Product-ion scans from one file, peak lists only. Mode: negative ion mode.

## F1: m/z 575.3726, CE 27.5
major (>15%):
55.943	61.988	96.960	210.197	213.991	395.367

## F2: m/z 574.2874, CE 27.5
major (>15%):
61.988

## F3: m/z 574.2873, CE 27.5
major (>15%):
61.988
minor (<15%):
183.139	209.118	511.291

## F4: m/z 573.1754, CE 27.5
major (>15%):
61.988	169.014	537.197
minor (<15%):
59.014	123.009	125.025	151.004	211.025	271.046	538.200

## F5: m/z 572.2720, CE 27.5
major (>15%):
61.988

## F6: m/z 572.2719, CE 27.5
major (>15%):
61.988

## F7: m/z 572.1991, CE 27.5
major (>15%):
61.988

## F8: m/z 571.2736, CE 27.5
major (>15%):
99.926	115.921	571.274
minor (<15%):
61.988	100.934	116.921	116.929

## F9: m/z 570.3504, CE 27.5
major (>15%):
61.988

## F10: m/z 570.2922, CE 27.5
major (>15%):
61.988

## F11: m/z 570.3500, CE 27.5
major (>15%):
61.988

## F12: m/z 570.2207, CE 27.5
major (>15%):
61.988	138.020

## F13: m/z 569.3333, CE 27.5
major (>15%):
59.014	61.988
minor (<15%):
485.291	533.311

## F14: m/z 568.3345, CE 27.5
major (>15%):
61.988

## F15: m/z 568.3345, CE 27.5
major (>15%):
61.988

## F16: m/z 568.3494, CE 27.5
major (>15%):
61.988

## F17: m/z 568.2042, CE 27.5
major (>15%):
61.988

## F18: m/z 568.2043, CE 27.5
major (>15%):
61.988

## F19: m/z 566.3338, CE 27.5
major (>15%):
61.988

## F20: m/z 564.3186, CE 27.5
major (>15%):
61.988
minor (<15%):
59.014

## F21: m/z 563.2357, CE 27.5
major (>15%):
59.014	61.988	71.014	73.030	85.030	89.025	101.025	113.025	151.061	295.104	313.114	563.231
minor (<15%):
131.035	149.046

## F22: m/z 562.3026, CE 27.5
major (>15%):
61.988	499.307

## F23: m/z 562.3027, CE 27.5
major (>15%):
61.988
minor (<15%):
499.306

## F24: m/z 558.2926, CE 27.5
major (>15%):
61.988

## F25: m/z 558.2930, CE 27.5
major (>15%):
61.988

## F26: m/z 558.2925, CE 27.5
major (>15%):
61.988

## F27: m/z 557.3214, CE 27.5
major (>15%):
61.988

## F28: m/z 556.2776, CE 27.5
major (>15%):
61.988	279.233
minor (<15%):
504.308

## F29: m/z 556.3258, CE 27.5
major (>15%):
61.988	471.348	556.326
minor (<15%):
279.233	504.309

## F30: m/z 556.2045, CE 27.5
major (>15%):
61.988
minor (<15%):
125.025

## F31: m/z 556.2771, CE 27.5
major (>15%):
61.988

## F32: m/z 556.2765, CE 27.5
major (>15%):
61.988

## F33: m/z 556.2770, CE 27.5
major (>15%):
61.988

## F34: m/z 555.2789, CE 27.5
major (>15%):
99.926	115.921	555.279
minor (<15%):
61.988	100.934	116.921	116.929

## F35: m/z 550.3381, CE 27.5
major (>15%):
61.988
minor (<15%):
59.014

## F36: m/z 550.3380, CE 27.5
major (>15%):
61.988

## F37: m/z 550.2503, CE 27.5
major (>15%):
61.988

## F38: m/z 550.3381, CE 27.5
major (>15%):
61.988

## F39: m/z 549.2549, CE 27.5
major (>15%):
59.014	71.014	207.139	549.252
minor (<15%):
61.988	73.030	89.025	101.025	113.025	135.067	209.119	227.129	287.150	297.118

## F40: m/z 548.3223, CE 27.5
major (>15%):
61.988
minor (<15%):
59.014

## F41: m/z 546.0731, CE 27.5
major (>15%):
125.025	169.014	313.057	483.076
minor (<15%):
61.988	170.018	484.079

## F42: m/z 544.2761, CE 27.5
major (>15%):
61.988

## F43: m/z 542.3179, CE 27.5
major (>15%):
61.988

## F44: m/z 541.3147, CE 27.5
major (>15%):
61.988	541.318
minor (<15%):
59.014	125.025	139.004	154.027	169.014	169.051	505.338

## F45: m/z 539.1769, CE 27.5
major (>15%):
59.014	71.014	108.022	109.030	152.012	153.020	182.059	197.082	539.171
minor (<15%):
61.988	89.025	101.025	137.025	169.014

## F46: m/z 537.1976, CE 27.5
major (>15%):
59.014	71.014	89.025	101.025	140.012	168.007	179.071	537.195
minor (<15%):
111.009	113.025	119.035	136.988	139.004	146.038

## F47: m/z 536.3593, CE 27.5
major (>15%):
61.988
minor (<15%):
455.353

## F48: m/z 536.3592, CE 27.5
major (>15%):
61.988

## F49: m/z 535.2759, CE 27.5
major (>15%):
59.014	71.014	227.129	535.270
minor (<15%):
61.988	73.030	85.030	89.024	101.025	113.025	161.046	209.118	225.150	517.266

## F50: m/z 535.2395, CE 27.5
major (>15%):
59.014	71.014	89.025	101.025	183.139	197.155	227.129
minor (<15%):
61.988	73.030	85.030	113.025	119.035	165.129	225.150

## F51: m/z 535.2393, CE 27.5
major (>15%):
59.014	71.014	163.061	183.139	535.237
minor (<15%):
61.988	85.030	89.025	101.025	113.025	165.129	197.155	227.129	371.150

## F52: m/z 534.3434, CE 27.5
major (>15%):
61.988	471.348
minor (<15%):
472.352

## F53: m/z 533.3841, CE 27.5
major (>15%):
59.014	61.988
minor (<15%):
485.290

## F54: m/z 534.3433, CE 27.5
major (>15%):
61.988

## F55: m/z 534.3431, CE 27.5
major (>15%):
61.988
minor (<15%):
59.014

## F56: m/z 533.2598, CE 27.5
major (>15%):
59.014	227.129	533.258
minor (<15%):
61.988	71.014	73.029	85.030	89.025	101.025	113.025	161.046	209.118	225.150	515.250

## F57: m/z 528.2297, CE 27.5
major (>15%):
61.988

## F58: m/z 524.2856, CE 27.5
major (>15%):
61.988

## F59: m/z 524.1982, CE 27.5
major (>15%):
61.988

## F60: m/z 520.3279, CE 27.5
major (>15%):
61.988

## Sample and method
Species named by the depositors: Quercus aliena var. acutiserrata
Instrument: Q Exactive
Dataset: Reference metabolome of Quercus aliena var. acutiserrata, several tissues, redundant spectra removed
